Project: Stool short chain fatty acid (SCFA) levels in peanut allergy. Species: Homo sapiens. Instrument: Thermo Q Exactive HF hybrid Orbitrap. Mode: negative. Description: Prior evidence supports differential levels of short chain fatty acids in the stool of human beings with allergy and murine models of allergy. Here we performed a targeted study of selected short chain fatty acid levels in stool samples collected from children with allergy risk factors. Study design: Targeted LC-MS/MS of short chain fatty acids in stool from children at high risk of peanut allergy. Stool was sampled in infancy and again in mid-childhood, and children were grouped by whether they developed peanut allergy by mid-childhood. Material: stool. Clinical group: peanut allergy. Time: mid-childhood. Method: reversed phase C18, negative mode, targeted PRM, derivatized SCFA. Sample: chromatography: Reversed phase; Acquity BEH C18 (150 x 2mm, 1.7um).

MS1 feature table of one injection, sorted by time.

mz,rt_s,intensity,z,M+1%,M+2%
343.906,508,8.6e3,-,-,-
314.874,508,6.8e3,-,-,-
222.911,508,6.3e3,-,-,-
217.009,508,6.1e3,-,-,-
300.099,508,3.8e4,1,18,-
183.007,508,8.3e3,-,-,-
481.013,508,6.4e3,-,-,-
346.105,508,2.8e4,1,19,-
155.931,508,7.7e3,-,-,-
333.938,508,6.7e3,-,-,-
409.051,508,6.7e3,-,-,-
154.927,508,6.5e3,-,-,-
336.076,509,1.0e4,-,-,-
363.095,509,8.6e3,-,-,-
179.936,509,2.8e4,-,-,-
178.993,509,1.2e4,-,-,-
233.024,509,6.1e3,-,-,-
267.006,509,7.9e3,-,-,-
405.001,509,7.7e3,-,-,-
200.919,510,7.5e3,-,-,-
310.160,510,7.4e3,-,-,-
158.892,510,7.4e3,-,-,-
343.022,510,7.1e3,-,-,-
260.005,510,6.7e3,-,-,-
162.998,510,6.6e3,-,-,-
153.016,510,6.6e3,-,-,-
399.920,510,6.1e3,-,-,-
325.901,510,7.3e3,-,-,-
307.141,510,2.9e4,-,-,-
265.108,510,7.9e3,-,-,-
185.006,510,6.8e3,-,-,-
189.889,510,6.6e3,-,-,-
316.987,510,1.3e4,-,-,-
350.993,510,6.9e3,-,-,-
423.008,510,6.5e3,-,-,-
259.934,510,6.3e3,-,-,-
332.998,511,8.6e3,-,-,-
367.020,511,6.2e3,-,-,-
352.872,511,6.7e3,-,-,-
294.110,511,1.1e4,-,-,-
295.041,511,6.4e3,-,-,-
267.909,511,1.1e4,-,-,-
311.834,511,1.0e4,-,-,-
235.991,512,2.1e4,-,-,-
153.868,512,8.6e3,-,-,-
278.990,512,7.9e3,-,-,-
320.982,512,7.8e3,-,-,-
424.819,512,7.3e3,-,-,-
201.054,512,7.1e3,-,-,-
226.900,512,7.5e3,-,-,-
228.963,512,6.6e3,-,-,-
355.004,512,7.2e3,-,-,-
209.919,512,6.2e3,-,-,-
299.032,512,6.0e3,-,-,-
199.805,513,1.6e4,-,-,-
324.859,513,8.6e3,-,-,-
227.031,513,7.2e3,-,-,-
265.851,513,2.9e4,-,-,-
197.807,513,2.8e4,-,-,-
170.833,513,1.8e4,-,-,-
172.830,513,9.2e3,-,-,-
343.906,513,7.5e3,-,-,-
310.996,513,7.0e3,-,-,-
227.967,513,6.8e3,-,-,-
155.931,513,6.5e3,-,-,-
224.921,513,8.4e3,-,-,-
234.158,513,8.0e3,-,-,-
393.020,513,7.0e3,-,-,-
271.041,514,8.7e3,-,-,-
252.994,514,7.3e3,-,-,-
382.999,514,6.8e3,-,-,-
385.031,514,6.7e3,-,-,-
181.011,514,6.0e3,-,-,-
235.862,514,2.1e4,-,-,-
216.937,514,8.9e3,-,-,-
298.887,514,6.6e3,-,-,-
307.875,514,6.2e3,-,-,-
196.921,515,1.7e4,-,-,-
174.996,515,8.7e3,-,-,-
151.039,515,6.4e3,-,-,-
166.014,515,1.7e4,-,-,-
168.836,515,1.2e4,-,-,-
231.009,515,9.9e3,-,-,-
171.066,515,8.0e3,-,-,-
180.991,515,6.6e3,-,-,-
189.889,515,6.3e3,-,-,-
164.996,515,7.7e3,-,-,-
436.877,515,7.0e3,-,-,-
207.878,515,6.5e3,-,-,-
154.991,515,6.0e3,-,-,-
256.846,516,8.0e3,-,-,-
365.008,516,6.5e3,-,-,-
219.005,516,6.7e3,-,-,-
215.013,516,7.7e3,-,-,-
230.909,516,7.0e3,-,-,-
187.097,517,1.4e4,-,-,-
249.964,517,7.6e3,-,-,-
225.916,517,6.4e3,-,-,-
222.899,517,6.3e3,-,-,-
470.205,517,9.6e3,-,-,-
387.027,517,7.1e3,-,-,-
178.062,517,6.7e3,-,-,-
269.002,517,6.4e3,-,-,-
321.038,517,6.9e3,-,-,-
405.017,517,7.9e3,-,-,-
325.901,517,7.3e3,-,-,-
154.918,518,6.6e3,-,-,-
310.996,518,9.2e3,-,-,-
325.032,518,6.7e3,-,-,-
379.234,518,3.1e4,1,26,-
346.137,518,1.5e4,-,-,-
297.017,518,7.1e3,-,-,-
218.963,518,6.3e3,-,-,-
185.006,518,6.2e3,-,-,-
294.110,519,1.1e4,-,-,-
377.045,519,7.6e3,-,-,-
254.892,519,6.8e3,-,-,-
222.911,519,6.0e3,-,-,-
257.819,519,3.6e4,-,-,-
373.091,519,2.7e4,-,-,-
265.890,519,1.3e4,-,-,-
373.156,519,9.6e3,-,-,-
333.938,519,7.2e3,-,-,-
343.906,519,6.5e3,-,-,-
207.984,519,7.1e3,-,-,-
228.964,519,6.8e3,-,-,-
175.018,519,6.6e3,-,-,-
198.922,520,1.2e4,-,-,-
342.825,520,6.2e3,-,-,-
230.986,520,3.7e4,-,-,-
325.097,520,6.7e3,-,-,-
230.909,520,6.3e3,-,-,-
307.141,520,1.2e4,-,-,-
200.919,520,7.0e3,-,-,-
433.012,520,6.5e3,-,-,-
320.982,520,6.0e3,-,-,-
429.860,520,7.3e3,-,-,-
241.132,521,1.8e4,-,-,-
451.271,521,1.4e4,-,-,-
164.996,521,7.3e3,-,-,-
307.875,521,7.2e3,-,-,-
242.875,521,6.8e3,-,-,-
293.026,521,6.3e3,-,-,-
393.020,521,8.8e3,-,-,-
329.043,521,8.0e3,-,-,-
183.006,521,7.2e3,-,-,-
369.019,521,8.2e3,-,-,-
488.829,522,6.4e3,-,-,-
186.887,522,6.8e3,-,-,-
235.861,522,2.0e4,-,-,-
244.099,522,9.4e3,-,-,-
174.914,522,8.2e3,-,-,-
183.005,522,8.0e3,-,-,-
405.001,522,7.2e3,-,-,-
278.990,522,6.3e3,-,-,-
235.992,522,1.1e4,-,-,-
221.903,522,7.4e3,-,-,-
228.964,522,7.3e3,-,-,-
198.093,523,4.0e4,-,-,-
162.998,523,7.6e3,-,-,-
171.066,523,6.4e3,-,-,-
223.902,523,1.4e4,-,-,-
217.029,523,7.8e3,-,-,-
254.892,523,7.1e3,-,-,-
215.013,523,7.5e3,-,-,-
207.877,523,7.1e3,-,-,-
349.030,523,7.0e3,-,-,-
356.112,524,1.1e4,-,-,-
413.201,524,7.7e3,-,-,-
343.023,524,7.5e3,-,-,-
180.991,524,6.3e3,-,-,-
201.906,524,1.3e4,-,-,-
375.029,524,6.4e3,-,-,-
300.902,524,1.3e4,-,-,-
193.926,524,9.1e3,-,-,-
259.856,524,7.4e3,-,-,-
207.984,524,6.9e3,-,-,-
215.129,524,6.8e3,-,-,-
181.009,524,6.0e3,-,-,-
235.990,525,2.1e4,-,-,-
235.864,525,1.2e4,-,-,-
200.919,525,7.5e3,-,-,-
227.011,525,7.0e3,-,-,-
212.911,525,9.0e3,-,-,-
405.017,525,8.8e3,-,-,-
299.032,525,6.6e3,-,-,-
280.094,525,1.1e4,-,-,-
226.901,525,8.6e3,-,-,-
193.061,526,9.6e3,-,-,-
249.964,526,6.8e3,-,-,-
367.040,526,6.8e3,-,-,-
230.909,526,6.1e3,-,-,-
268.986,527,3.0e4,-,-,-
321.038,527,8.1e3,-,-,-
297.017,527,6.6e3,-,-,-
189.888,527,6.5e3,-,-,-
305.007,527,2.3e4,-,-,-
170.987,527,1.8e4,-,-,-
333.938,527,9.6e3,-,-,-
174.998,527,8.4e3,-,-,-
